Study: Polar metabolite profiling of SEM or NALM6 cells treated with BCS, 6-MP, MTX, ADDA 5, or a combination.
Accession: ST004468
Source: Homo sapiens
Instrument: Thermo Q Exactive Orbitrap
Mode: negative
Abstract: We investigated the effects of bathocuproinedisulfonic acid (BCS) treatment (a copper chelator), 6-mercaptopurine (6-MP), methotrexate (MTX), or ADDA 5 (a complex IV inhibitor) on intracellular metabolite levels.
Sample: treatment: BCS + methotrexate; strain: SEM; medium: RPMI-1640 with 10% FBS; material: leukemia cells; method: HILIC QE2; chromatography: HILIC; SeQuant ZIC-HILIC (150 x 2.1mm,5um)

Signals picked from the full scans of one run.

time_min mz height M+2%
19.27 562.800 3.0e5 -
19.29 522.806 4.8e5 9
19.29 408.855 4.2e5 -
19.29 628.773 4.1e5 9
19.29 375.869 3.1e5 -
19.30 350.871 1.8e6 6
19.30 456.835 8.1e5 -
19.30 355.873 4.3e5 -
19.30 734.737 2.9e5 -
19.30 284.898 2.6e5 -
19.30 856.678 2.1e5 -
19.32 416.842 1.5e6 5
19.32 310.878 2.3e6 7
19.34 644.747 2.6e5 16
19.35 472.809 4.9e5 15
19.35 538.780 3.3e5 14
19.35 424.829 2.0e5 -
19.37 178.935 2.8e6 -
19.37 366.845 9.7e5 13
19.37 432.816 9.1e5 13
19.37 246.904 2.6e5 -
19.37 180.933 2.2e5 -
19.40 139.977 7.3e5 -
19.40 488.783 4.0e5 23
19.40 554.755 2.7e5 20
19.42 326.852 1.6e6 13
19.42 448.790 6.7e5 22
19.42 570.729 2.5e5 24
19.42 161.959 2.4e5 -
19.44 260.880 2.4e6 -
19.44 504.756 3.0e5 30
19.45 182.932 9.4e5 -
19.45 382.818 8.5e5 -
19.47 586.703 2.1e5 37
19.50 464.764 6.0e5 27
19.53 194.909 6.8e5 -
19.54 310.878 1.4e6 -
19.54 342.826 1.3e6 -
19.54 350.871 8.9e5 -
19.54 228.932 8.7e5 -
19.54 432.817 7.7e5 -
19.54 416.843 7.2e5 -
19.54 294.904 4.5e5 -
19.54 472.809 4.0e5 -
19.54 268.925 3.5e5 -
19.54 262.878 3.3e5 -
19.54 538.781 2.2e5 -
19.57 276.854 1.9e6 -
19.57 278.852 4.1e5 -
19.57 360.798 3.2e5 -
19.60 72.970 1.7e6 -
19.60 95.986 1.6e6 -
19.60 154.917 1.4e6 -
19.60 198.906 1.1e6 -
19.62 292.828 9.7e5 -
19.63 139.977 1.1e6 -
19.63 294.826 2.7e5 -
19.65 374.774 5.6e5 -
19.70 430.740 2.1e5 48
19.93 310.878 2.8e5 -
19.93 432.817 2.4e5 -
